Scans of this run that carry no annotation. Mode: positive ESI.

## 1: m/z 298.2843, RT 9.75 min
(280.9018 : 0.46)
(273.1451 : 0.47)
(257.2581 : 0.46)
(247.2243 : 0.47)
(230.2848 : 0.55)
(187.1695 : 0.45)
(184.8855 : 1.00)
(182.8901 : 0.50)
(159.0347 : 0.51)
(158.9670 : 0.71)

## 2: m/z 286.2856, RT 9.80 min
(284.3279 : 0.77)
(284.2952 : 0.97)
(276.1001 : 0.66)
(268.2953 : 0.68)
(261.9040 : 0.60)
(260.0523 : 0.73)
(250.2720 : 0.73)
(247.8883 : 0.73)
(246.8648 : 0.64)
(238.0007 : 0.58)
(226.9485 : 0.90)
(220.9316 : 0.64)
(191.0622 : 0.89)
(165.7981 : 0.69)
(160.1460 : 0.68)
(158.9654 : 0.98)
(151.0300 : 1.00)
(149.0216 : 0.64)
(145.0451 : 0.61)
(132.9836 : 0.87)
(129.1382 : 0.68)
(126.9697 : 0.58)
(119.8521 : 0.68)
(90.9774 : 0.73)

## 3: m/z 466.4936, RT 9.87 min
(464.3409 : 0.92)
(441.3678 : 0.65)
(427.3998 : 0.73)
(406.1949 : 0.64)
(403.2245 : 0.66)
(383.2977 : 0.64)
(365.2285 : 0.65)
(345.1660 : 0.61)
(335.2271 : 0.87)
(329.8456 : 0.81)
(326.1696 : 0.61)
(295.1085 : 0.69)
(292.1657 : 0.64)
(279.1707 : 0.88)
(276.1301 : 0.74)
(269.0762 : 0.64)
(267.1245 : 0.96)
(262.9196 : 0.68)
(261.1126 : 0.77)
(251.1292 : 0.72)
(251.1039 : 0.91)
(249.1495 : 1.00)
(242.2808 : 0.95)
(240.1084 : 0.65)
(233.1169 : 0.66)
(220.1561 : 0.64)
(209.1092 : 0.73)
(197.1101 : 0.62)
(195.1029 : 0.74)
(189.1433 : 0.70)
(173.1158 : 0.68)
(151.0692 : 0.61)
(143.0843 : 0.64)
(127.0034 : 0.66)
(123.0407 : 0.58)
(110.0341 : 0.61)

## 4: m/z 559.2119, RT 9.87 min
(557.4081 : 0.09)
(556.3738 : 0.06)
(526.3345 : 0.06)
(493.3938 : 0.05)
(477.2096 : 0.08)
(456.2317 : 0.06)
(447.4295 : 0.06)
(447.1914 : 0.06)
(446.2028 : 0.09)
(445.1894 : 0.21)
(444.9495 : 0.04)
(444.1837 : 0.39)
(442.2378 : 0.05)
(440.2523 : 0.05)
(412.2936 : 0.05)
(411.2357 : 0.05)
(381.2473 : 0.05)
(371.1737 : 0.05)
(359.1163 : 0.06)
(357.1123 : 0.12)
(356.9099 : 0.08)
(356.1156 : 0.29)
(355.1115 : 1.00)
(354.2270 : 0.05)
(352.9024 : 0.11)
(349.1518 : 0.05)
(340.2188 : 0.05)
(340.1821 : 0.05)
(291.1666 : 0.05)
(229.0789 : 0.05)
(226.9514 : 0.06)
(183.1030 : 0.05)
(181.0837 : 0.05)
(178.9744 : 0.05)
(176.1003 : 0.05)
(144.0734 : 0.05)

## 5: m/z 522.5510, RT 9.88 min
(520.2892 : 0.65)
(519.8308 : 0.76)
(507.5365 : 0.59)
(503.3758 : 0.49)
(492.4969 : 0.59)
(489.3136 : 0.67)
(488.8295 : 0.63)
(479.3202 : 0.49)
(469.3480 : 0.53)
(456.8312 : 0.52)
(425.2961 : 0.51)
(423.1975 : 0.52)
(380.2921 : 0.82)
(365.2057 : 0.52)
(355.1152 : 0.54)
(353.1866 : 0.58)
(349.2113 : 0.51)
(347.2951 : 0.46)
(330.8402 : 0.52)
(313.1768 : 0.51)
(307.2293 : 0.52)
(306.1107 : 0.48)
(269.2492 : 0.52)
(256.2956 : 0.52)
(255.0896 : 0.66)
(250.1462 : 0.59)
(249.1432 : 0.51)
(231.0589 : 0.47)
(221.1123 : 0.77)
(207.0612 : 0.53)
(184.8860 : 0.47)
(183.0896 : 0.51)
(179.0703 : 1.00)
(178.0757 : 0.67)
(149.1019 : 0.63)
(109.1092 : 0.65)

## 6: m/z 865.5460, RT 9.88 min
(781.6898 : 0.38)
(728.8158 : 0.61)
(726.1156 : 0.40)
(707.4374 : 0.39)
(668.3036 : 0.37)
(660.7959 : 0.41)
(651.8568 : 0.37)
(637.3369 : 0.38)
(610.0306 : 0.46)
(571.8206 : 0.50)
(556.3052 : 0.39)
(551.3049 : 0.46)
(537.2560 : 0.37)
(531.2398 : 0.52)
(530.2175 : 0.38)
(528.7568 : 0.57)
(510.3917 : 0.51)
(498.9122 : 0.41)
(457.8313 : 0.41)
(456.8270 : 0.50)
(408.2107 : 0.48)
(395.1932 : 0.41)
(393.2019 : 0.47)
(388.8538 : 0.39)
(377.2558 : 0.44)
(349.1332 : 0.45)
(337.1228 : 0.42)
(320.8581 : 0.37)
(288.9231 : 0.39)
(284.1165 : 0.55)
(226.9844 : 0.51)
(226.9572 : 1.00)
(212.0968 : 0.38)
(210.1162 : 0.52)
(193.1186 : 0.40)
(155.0352 : 0.46)

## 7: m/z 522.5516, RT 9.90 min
(520.5610 : 0.62)
(519.9846 : 0.68)
(506.5278 : 0.78)
(499.7388 : 0.67)
(477.3045 : 0.60)
(453.3710 : 0.97)
(420.2100 : 0.71)
(419.2641 : 0.62)
(400.1013 : 0.63)
(388.8687 : 0.60)
(357.2367 : 0.60)
(347.3133 : 0.98)
(335.2158 : 0.63)
(325.8351 : 0.62)
(319.0531 : 0.59)
(309.1530 : 0.67)
(305.2371 : 0.92)
(305.1698 : 0.70)
(292.1620 : 0.65)
(291.1969 : 0.67)
(275.1905 : 0.63)
(270.3308 : 0.59)
(265.1575 : 0.62)
(264.1339 : 0.62)
(263.1259 : 0.62)
(253.1765 : 0.76)
(252.8737 : 1.00)
(235.1275 : 0.70)
(221.1150 : 0.94)
(207.0925 : 0.60)
(193.0631 : 0.81)
(184.8905 : 0.67)
(180.0674 : 0.60)
(173.0842 : 0.92)
(167.0674 : 0.59)
(153.0936 : 0.75)

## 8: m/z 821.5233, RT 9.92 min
(821.5143 : 0.75)
(819.4855 : 0.85)
(817.5877 : 0.57)
(817.3488 : 0.63)
(716.9744 : 0.68)
(579.3536 : 0.56)
(561.2296 : 0.57)
(543.2868 : 0.56)
(507.3477 : 0.65)
(482.7632 : 0.60)
(481.5660 : 0.66)
(473.2614 : 0.63)
(463.2585 : 0.65)
(456.8520 : 0.68)
(417.1967 : 0.63)
(413.2654 : 0.66)
(411.4713 : 0.76)
(405.2845 : 0.56)
(393.1187 : 0.63)
(379.3183 : 0.59)
(365.1901 : 0.56)
(359.2027 : 0.71)
(351.1510 : 0.56)
(333.1967 : 0.59)
(331.2164 : 0.71)
(330.1634 : 0.59)
(319.1562 : 0.54)
(295.0808 : 0.60)
(281.1288 : 0.56)
(275.1333 : 0.68)
(256.9552 : 0.66)
(235.1297 : 0.60)
(226.9510 : 1.00)
(216.9287 : 0.65)
(200.9503 : 0.54)
(158.9634 : 0.62)

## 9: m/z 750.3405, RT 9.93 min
(747.8640 : 0.15)
(746.8471 : 0.14)
(746.4819 : 0.08)
(737.1597 : 0.08)
(712.3779 : 0.28)
(712.2560 : 0.08)
(711.3790 : 0.48)
(711.1730 : 0.08)
(710.3834 : 0.36)
(709.3787 : 1.00)
(693.3312 : 0.08)
(573.3580 : 0.09)
(559.4066 : 0.10)
(535.3245 : 0.08)
(481.2080 : 0.08)
(472.9109 : 0.11)
(461.3033 : 0.09)
(442.2080 : 0.08)
(431.2421 : 0.08)
(381.3169 : 0.11)
(377.2670 : 0.09)
(369.2665 : 0.09)
(339.1438 : 0.11)
(335.0627 : 0.08)
(291.1154 : 0.09)
(235.0962 : 0.08)
(229.0847 : 0.08)
(226.9474 : 0.14)
(224.0854 : 0.09)
(220.0791 : 0.10)
(217.0753 : 0.08)
(209.0760 : 0.10)
(193.0824 : 0.08)
(190.1187 : 0.08)
(137.0926 : 0.08)
(107.0527 : 0.08)

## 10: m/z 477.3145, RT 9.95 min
(475.3956 : 0.20)
(475.3231 : 1.00)
(475.2494 : 0.18)
(465.7076 : 0.28)
(426.1088 : 0.36)
(414.1825 : 0.26)
(407.4710 : 0.33)
(395.2681 : 0.28)
(384.7872 : 0.26)
(347.9442 : 0.34)
(345.2065 : 0.27)
(341.2323 : 0.31)
(333.2078 : 0.29)
(314.2763 : 0.24)
(306.1418 : 0.28)
(282.8933 : 0.29)
(277.1592 : 0.31)
(269.1576 : 0.24)
(268.3160 : 0.31)
(254.1405 : 0.24)
(251.1321 : 0.27)
(243.3010 : 0.31)
(240.2871 : 0.37)
(223.0901 : 0.26)
(222.1623 : 0.28)
(219.1738 : 0.28)
(217.1223 : 0.30)
(195.1036 : 0.28)
(191.1050 : 0.33)
(179.1021 : 0.28)
(173.0240 : 0.31)
(163.1110 : 0.24)
(158.9646 : 0.29)

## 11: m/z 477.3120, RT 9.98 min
(475.3250 : 0.82)
(474.8043 : 0.49)
(474.3231 : 0.54)
(460.2059 : 0.49)
(439.7472 : 0.41)
(430.9203 : 0.52)
(418.2570 : 0.45)
(413.2661 : 0.59)
(409.3130 : 0.62)
(406.7886 : 0.41)
(399.3140 : 0.45)
(349.1964 : 0.55)
(319.2258 : 0.66)
(309.1646 : 0.53)
(306.1350 : 0.38)
(295.1974 : 0.44)
(277.1362 : 0.40)
(272.9483 : 0.49)
(265.1409 : 0.47)
(265.1150 : 0.49)
(263.1277 : 0.68)
(256.2956 : 0.42)
(250.0644 : 0.44)
(242.2841 : 1.00)
(240.9015 : 0.38)
(226.9537 : 0.54)
(200.0517 : 0.51)
(193.1241 : 0.51)
(192.1409 : 0.49)
(190.9071 : 0.38)
(187.1044 : 0.40)
(184.8926 : 0.42)
(179.1022 : 0.57)
(172.0257 : 0.61)
(151.0815 : 0.43)
(109.1009 : 0.45)

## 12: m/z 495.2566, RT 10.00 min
(493.5572 : 0.20)
(493.2915 : 0.19)
(493.2340 : 0.19)
(492.5417 : 0.22)
(484.7896 : 0.22)
(475.2331 : 0.21)
(426.7989 : 0.18)
(414.2702 : 0.92)
(413.2614 : 0.45)
(412.1557 : 0.19)
(409.1797 : 0.22)
(398.3121 : 0.27)
(395.2402 : 0.18)
(335.2530 : 0.20)
(334.2479 : 0.51)
(330.3731 : 0.18)
(322.1493 : 0.22)
(316.2477 : 0.19)
(293.1390 : 0.24)
(288.9227 : 0.41)
(280.1387 : 0.23)
(278.2335 : 0.19)
(271.3132 : 0.19)
(270.3184 : 0.31)
(269.1672 : 0.24)
(249.1443 : 0.19)
(240.2654 : 0.22)
(237.1365 : 0.19)
(227.0561 : 0.26)
(226.9517 : 1.00)
(217.1574 : 0.21)
(193.1184 : 0.23)
(193.0935 : 0.25)
(158.9633 : 0.33)
(133.0983 : 0.19)
(90.9792 : 0.25)

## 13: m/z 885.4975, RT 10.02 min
(497.3067 : 0.06)
(496.3024 : 0.32)
(495.5678 : 0.05)
(495.2992 : 1.00)
(494.5666 : 0.16)
(414.2685 : 0.08)
(413.2656 : 0.35)

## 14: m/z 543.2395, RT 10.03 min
(429.2135 : 0.19)
(428.2104 : 0.20)
(414.1902 : 0.06)
(413.2639 : 0.06)
(413.1973 : 0.05)
(341.1408 : 0.06)
(340.1365 : 0.34)
(339.1360 : 1.00)
(318.1613 : 0.05)

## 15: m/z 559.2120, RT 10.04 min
(445.1895 : 0.10)
(444.1868 : 0.29)
(357.1101 : 0.10)
(356.1142 : 0.23)
(355.1114 : 1.00)

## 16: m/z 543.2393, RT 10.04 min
(429.2184 : 0.07)
(428.2127 : 0.16)
(413.1896 : 0.05)
(341.1390 : 0.05)
(340.1413 : 0.26)
(339.1371 : 1.00)

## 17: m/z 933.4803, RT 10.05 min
(547.3163 : 0.05)
(546.3040 : 0.12)
(545.3024 : 0.41)
(544.2915 : 0.22)
(543.2880 : 0.47)
(429.2094 : 0.15)
(428.2117 : 0.34)
(414.2664 : 0.05)
(413.2646 : 0.07)
(413.1825 : 0.05)
(410.4631 : 0.04)
(340.1417 : 0.19)
(339.1362 : 1.00)

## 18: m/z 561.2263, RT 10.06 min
(446.1864 : 0.07)
(445.1916 : 0.14)
(444.1873 : 0.37)
(357.1116 : 0.07)
(356.1148 : 0.20)
(355.1117 : 1.00)

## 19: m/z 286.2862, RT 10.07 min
(284.2961 : 1.00)

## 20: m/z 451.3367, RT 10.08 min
(451.3317 : 0.05)
(449.3466 : 0.10)
(449.1952 : 0.05)
(414.2673 : 0.28)
(413.2646 : 1.00)
(408.7576 : 0.07)
(386.8120 : 0.10)
(381.2976 : 0.07)
(355.1789 : 0.08)
(353.2314 : 0.08)
(352.8127 : 0.07)
(349.2372 : 0.09)
(337.2324 : 0.09)
(334.2549 : 0.09)
(308.1996 : 0.08)
(307.1944 : 0.08)
(302.9090 : 0.07)
(301.1384 : 0.07)
(269.1447 : 0.09)
(263.1591 : 0.09)
(252.1266 : 0.12)
(251.1228 : 0.10)
(249.1432 : 0.10)
(244.9396 : 0.07)
(239.1587 : 0.08)
(237.1849 : 0.08)
(236.1319 : 0.08)
(235.1337 : 0.21)
(226.9424 : 0.08)
(223.1275 : 0.08)
(220.9362 : 0.08)
(209.1107 : 0.11)
(205.1214 : 0.11)
(189.0119 : 0.07)
(178.0943 : 0.10)
(123.0451 : 0.10)

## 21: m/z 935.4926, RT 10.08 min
(770.8561 : 0.05)
(706.8341 : 0.04)
(547.3123 : 0.09)
(546.3088 : 0.26)
(545.3006 : 0.43)
(544.2889 : 0.12)
(543.2828 : 0.20)
(509.5872 : 0.04)
(429.2137 : 0.21)
(428.2110 : 0.48)
(414.2637 : 0.07)
(413.2650 : 0.09)
(411.4764 : 0.04)
(410.4661 : 0.09)
(392.3382 : 0.04)
(341.1446 : 0.04)
(340.1383 : 0.26)
(339.1360 : 1.00)
(226.9549 : 0.06)
(161.0176 : 0.04)
(115.0390 : 0.04)

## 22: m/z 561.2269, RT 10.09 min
(559.2579 : 0.06)
(446.1859 : 0.10)
(445.1874 : 0.32)
(444.1857 : 0.78)
(357.1093 : 0.13)
(356.1137 : 0.30)
(355.1103 : 1.00)

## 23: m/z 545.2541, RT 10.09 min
(543.2834 : 0.05)
(429.2150 : 0.16)
(428.2097 : 0.45)
(413.1907 : 0.07)
(341.1492 : 0.04)
(340.1390 : 0.27)
(339.1357 : 1.00)

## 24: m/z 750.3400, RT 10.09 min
(747.8403 : 0.08)
(712.3808 : 0.19)
(711.3803 : 0.55)
(710.8224 : 0.04)
(710.3833 : 0.30)
(709.3798 : 1.00)
(708.5588 : 0.04)
(707.9975 : 0.04)
(696.3505 : 0.04)
(694.3525 : 0.06)
(693.3526 : 0.06)
(655.3131 : 0.06)
(632.4522 : 0.04)
(631.3317 : 0.04)
(499.9921 : 0.04)
(495.5701 : 0.04)
(447.9003 : 0.07)
(413.2580 : 0.06)
(382.2382 : 0.04)
(368.8497 : 0.04)
(351.2403 : 0.05)
(279.1104 : 0.05)
(273.1814 : 0.05)
(242.0824 : 0.05)
(240.0556 : 0.04)
(226.9544 : 0.06)
(195.0228 : 0.05)
(185.8867 : 0.05)
(158.9720 : 0.05)
(133.1028 : 0.05)

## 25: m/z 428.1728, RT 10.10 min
(426.4550 : 0.05)
(426.3513 : 0.10)
(426.2891 : 0.07)
(425.4910 : 0.09)
(425.2869 : 0.08)
(397.3396 : 0.08)
(397.2999 : 0.09)
(393.3731 : 0.08)
(345.8942 : 0.09)
(329.1949 : 0.10)
(311.2958 : 0.09)
(293.2104 : 0.10)
(268.2734 : 0.11)
(235.1296 : 0.07)
(226.9507 : 1.00)
(225.1530 : 0.09)
(211.0949 : 0.08)
(183.1028 : 0.10)
(179.1046 : 0.09)
(173.1548 : 0.08)
(167.0662 : 0.08)
(158.9633 : 0.11)
(123.9672 : 0.08)
(109.1028 : 0.13)

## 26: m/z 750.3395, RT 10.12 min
(747.8400 : 0.04)
(746.8391 : 0.06)
(712.3838 : 0.29)
(711.3798 : 0.60)
(711.2065 : 0.05)
(710.3839 : 0.38)
(710.1796 : 0.05)
(709.3796 : 1.00)
(695.3461 : 0.07)
(694.3418 : 0.05)
(693.3424 : 0.08)
(684.0554 : 0.05)
(611.3379 : 0.05)
(493.3458 : 0.04)
(226.9528 : 0.05)
(193.1133 : 0.05)
(181.0866 : 0.04)
(139.0782 : 0.04)

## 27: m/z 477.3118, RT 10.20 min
(475.3304 : 1.00)
(474.4967 : 0.31)
(474.3231 : 0.37)
(455.9507 : 0.52)
(445.2848 : 0.48)
(431.7794 : 0.37)
(413.2664 : 0.94)
(406.1061 : 0.36)
(395.2826 : 0.44)
(391.2733 : 0.36)
(385.2437 : 0.38)
(381.1691 : 0.39)
(377.2669 : 0.37)
(366.2022 : 0.34)
(334.1636 : 0.43)
(277.1458 : 0.33)
(270.9822 : 0.44)
(256.3052 : 0.45)
(249.0927 : 0.33)
(242.2900 : 0.37)
(240.2654 : 0.36)
(223.1272 : 0.45)
(187.1396 : 0.44)
(150.9957 : 0.43)
(104.9833 : 0.44)

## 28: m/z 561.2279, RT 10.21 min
(445.1874 : 0.14)
(444.1872 : 0.25)
(357.1078 : 0.10)
(356.1140 : 0.33)
(355.1110 : 1.00)

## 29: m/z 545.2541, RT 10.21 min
(429.2144 : 0.04)
(428.2099 : 0.23)
(340.1394 : 0.26)
(339.1361 : 1.00)

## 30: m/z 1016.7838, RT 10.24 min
(970.7355 : 0.04)
(969.2977 : 0.04)
(948.7952 : 0.05)
(880.8439 : 0.06)
(763.4971 : 0.04)
(733.3985 : 0.04)
(702.8708 : 0.04)
(496.5727 : 0.12)
(495.5684 : 0.24)
(494.5640 : 1.00)
(493.5080 : 0.04)
(413.2722 : 0.04)
(407.8363 : 0.04)
(362.9210 : 0.05)
(351.2180 : 0.04)
(336.9272 : 0.09)
(325.1134 : 0.05)
(268.8474 : 0.04)
(261.1476 : 0.04)
(252.8820 : 0.05)
(242.9261 : 0.07)
(226.9526 : 0.04)
(166.0595 : 0.04)

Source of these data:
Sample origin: Cyanobacteria
MS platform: maXis
Study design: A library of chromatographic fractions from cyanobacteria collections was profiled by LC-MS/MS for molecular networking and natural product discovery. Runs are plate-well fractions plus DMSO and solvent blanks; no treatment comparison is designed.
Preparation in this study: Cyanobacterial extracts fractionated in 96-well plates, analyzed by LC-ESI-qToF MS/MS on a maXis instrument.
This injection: method: LC-ESI-qToF MS/MS, maXis
Study: Cyanobacteria
MassIVE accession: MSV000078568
